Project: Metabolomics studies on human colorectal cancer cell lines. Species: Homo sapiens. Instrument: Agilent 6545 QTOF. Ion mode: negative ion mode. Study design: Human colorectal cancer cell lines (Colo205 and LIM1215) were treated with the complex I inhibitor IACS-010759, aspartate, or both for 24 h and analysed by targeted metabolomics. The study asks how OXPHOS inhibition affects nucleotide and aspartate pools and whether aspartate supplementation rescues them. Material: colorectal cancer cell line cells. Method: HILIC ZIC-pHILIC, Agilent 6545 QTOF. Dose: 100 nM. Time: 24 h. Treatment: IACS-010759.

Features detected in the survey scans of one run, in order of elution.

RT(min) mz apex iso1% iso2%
3.65 236.123 5.4e3 - -
3.65 394.997 4.5e3 - -
3.65 335.212 3.0e3 - -
3.65 694.982 2.8e3 - -
3.65 238.146 2.6e3 - -
3.66 223.170 6.2e3 - -
3.66 313.189 6.1e3 - -
3.66 310.195 5.3e3 - -
3.66 353.048 4.0e3 - -
3.66 99.045 2.5e3 - -
3.66 340.225 2.4e3 - -
3.66 342.162 2.2e3 - -
3.67 269.159 7.6e3 - -
3.67 199.170 4.4e3 - -
3.67 489.276 3.3e3 - -
3.67 367.209 2.6e3 - -
3.67 281.139 2.6e3 - -
3.68 473.425 4.2e3 - -
3.68 319.190 3.7e3 - -
3.68 314.199 3.6e3 - -
3.68 209.154 3.4e3 - -
3.68 229.180 3.4e3 - -
3.68 644.987 3.1e3 - -
3.68 171.139 3.0e3 - -
3.68 373.221 2.9e3 - -
3.68 281.173 2.7e3 - -
3.68 353.071 2.5e3 - -
3.69 370.332 4.7e3 - -
3.69 305.174 3.6e3 - -
3.69 270.141 3.1e3 - -
3.69 193.096 2.8e3 - -
3.69 736.520 2.7e3 - -
3.69 845.614 2.3e3 - -
3.69 231.159 2.2e3 - -
3.70 341.159 8.6e3 - -
3.70 421.235 3.5e3 - -
3.70 341.227 2.7e3 - -
3.70 809.527 2.2e3 - -
3.71 321.212 5.4e3 - -
3.71 744.953 4.9e3 - -
3.71 217.147 3.4e3 - -
3.71 283.153 3.3e3 - -
3.71 197.154 2.4e3 - -
3.73 694.957 5.6e3 - -
3.73 317.172 2.5e3 - -
3.74 66.010 5.6e3 - -
3.74 331.001 3.1e3 - -
3.74 241.162 2.9e3 - -
3.74 224.056 2.3e3 - -
3.74 199.187 2.1e3 - -
3.74 817.546 2.1e3 - -
3.75 341.187 5.2e3 - -
3.76 599.319 3.0e3 - -
3.76 193.098 2.9e3 - -
3.76 522.282 2.3e3 - -
3.76 689.522 2.2e3 - -
3.77 444.995 4.7e3 - -
3.77 494.994 4.3e3 - -
3.77 329.191 3.0e3 - -
3.77 870.590 3.0e3 - -
3.77 370.354 2.5e3 - -
3.77 343.170 2.3e3 - -
3.77 141.924 2.1e3 - -
3.77 234.988 2.1e3 - -
3.78 297.152 7.3e3 - -
3.78 560.899 5.3e3 - -
3.78 359.206 4.2e3 - -
3.78 217.144 3.4e3 - -
3.78 337.227 3.1e3 - -
3.78 315.178 2.9e3 - -
3.78 250.976 2.9e3 - -
3.78 307.160 2.7e3 - -
3.78 563.579 2.7e3 - -
3.79 253.144 6.3e3 - -
3.79 281.002 4.6e3 - -
3.79 253.163 3.2e3 - -
3.79 524.298 2.8e3 - -
3.79 616.469 2.7e3 - -
3.79 331.174 2.2e3 - -
3.80 297.171 5.2e3 - -
3.80 340.203 3.0e3 - -
3.80 718.560 2.2e3 - -
3.82 297.162 6.5e3 - -
3.82 430.973 3.3e3 - -
3.82 329.115 2.3e3 - -
3.82 603.987 2.3e3 - -
3.82 365.161 2.3e3 - -
3.82 287.107 2.2e3 - -
3.83 157.123 1.0e4 - -
3.83 157.138 5.4e3 - -
3.83 300.181 2.8e3 - -
3.83 270.228 2.7e3 - -
3.83 870.619 2.3e3 - -
3.83 373.103 2.3e3 - -
3.83 191.107 2.2e3 - -
3.83 343.174 2.1e3 - -
3.84 463.300 2.6e3 - -
3.84 255.158 2.4e3 - -
3.84 251.164 2.1e3 - -
3.85 313.198 4.5e3 - -
3.85 316.212 2.8e3 - -
3.85 735.527 2.7e3 - -
3.85 733.485 2.4e3 - -
3.85 351.206 2.2e3 - -
3.86 444.972 1.0e4 - -
3.86 209.111 9.3e3 - -
3.86 807.544 5.2e3 - -
3.86 341.189 4.5e3 - -
3.86 267.180 4.0e3 - -
3.86 474.311 3.4e3 - -
3.86 349.164 2.9e3 - -
3.86 730.546 2.6e3 - -
3.86 477.342 2.2e3 - -
3.86 323.215 2.2e3 - -
3.87 270.208 4.9e3 - -
3.87 843.548 2.4e3 - -
3.87 496.267 2.3e3 - -
3.88 312.175 4.2e3 - -
3.88 380.999 2.5e3 - -
3.88 343.210 2.3e3 - -
3.91 120.053 5.3e3 - -
3.91 844.599 3.5e3 - -
3.91 317.172 2.2e3 - -
3.92 273.207 2.5e3 - -
3.92 597.303 2.4e3 - -
3.92 303.253 2.3e3 - -
3.93 297.161 5.0e3 - -
3.94 256.191 5.2e3 - -
3.94 256.209 2.8e3 - -
3.94 240.157 2.7e3 - -
3.94 287.149 2.2e3 - -
3.95 313.172 8.9e3 - -
3.95 345.191 5.5e3 - -
3.95 271.140 4.1e3 - -
3.95 688.522 3.9e3 - -
3.95 245.139 3.4e3 - -
3.95 345.215 3.4e3 - -
3.95 286.202 3.2e3 - -
3.95 583.343 2.9e3 - -
3.95 240.142 2.3e3 - -
3.96 272.186 8.9e3 31 -
3.96 203.128 4.7e3 - -
3.96 272.205 4.4e3 - -
3.97 462.322 2.9e3 - -
3.97 337.225 2.6e3 - -
3.97 740.523 2.6e3 - -
3.97 224.172 2.3e3 - -
3.99 560.900 5.2e3 - -
3.99 584.356 4.1e3 - -
3.99 234.988 2.2e3 - -
4.00 418.099 4.3e3 - -
4.00 582.368 3.4e3 - -
4.00 343.213 2.4e3 - -
4.00 203.146 2.4e3 - -
4.00 143.108 2.2e3 - -
4.00 343.171 2.1e3 - -
4.01 313.167 8.2e3 - -
4.01 765.562 7.4e3 - -
4.01 173.118 4.2e3 - -
4.01 299.149 2.3e3 - -
4.01 732.513 2.2e3 - -
4.02 302.197 4.7e3 - -
4.02 315.138 3.2e3 - -
4.02 644.987 2.6e3 - -
4.02 302.218 2.6e3 - -
4.02 437.279 2.4e3 - -
4.02 357.224 2.3e3 - -
4.02 270.143 2.1e3 - -
4.03 479.322 2.9e3 - -
4.03 240.161 2.8e3 - -
4.03 295.002 2.7e3 - -
4.03 369.190 2.3e3 - -
4.03 173.135 2.2e3 - -
4.04 199.097 5.2e3 - -
4.04 297.172 3.7e3 - -
4.04 155.071 2.1e3 - -
4.05 462.299 6.2e3 - -
4.05 239.092 3.9e3 - -
4.05 250.980 3.0e3 - -
4.05 816.535 2.7e3 - -
4.05 317.179 2.4e3 - -
4.06 199.114 2.9e3 - -
4.08 211.116 4.6e3 - -
4.08 303.157 3.0e3 - -
4.08 182.009 2.4e3 - -
4.09 337.164 2.5e3 - -
4.09 343.211 2.4e3 - -
4.10 582.341 7.2e3 - -
4.10 112.028 2.6e3 - -
4.10 307.188 2.1e3 - -
4.11 271.144 3.0e3 - -
4.11 481.313 2.5e3 - -
4.12 381.000 2.1e3 - -
4.13 554.309 4.7e3 - -
4.13 562.899 2.6e3 - -
4.14 479.297 4.8e3 - -
4.14 437.282 2.3e3 - -
4.14 252.034 2.2e3 - -
4.17 331.177 4.2e3 - -
4.17 247.460 4.2e3 - -
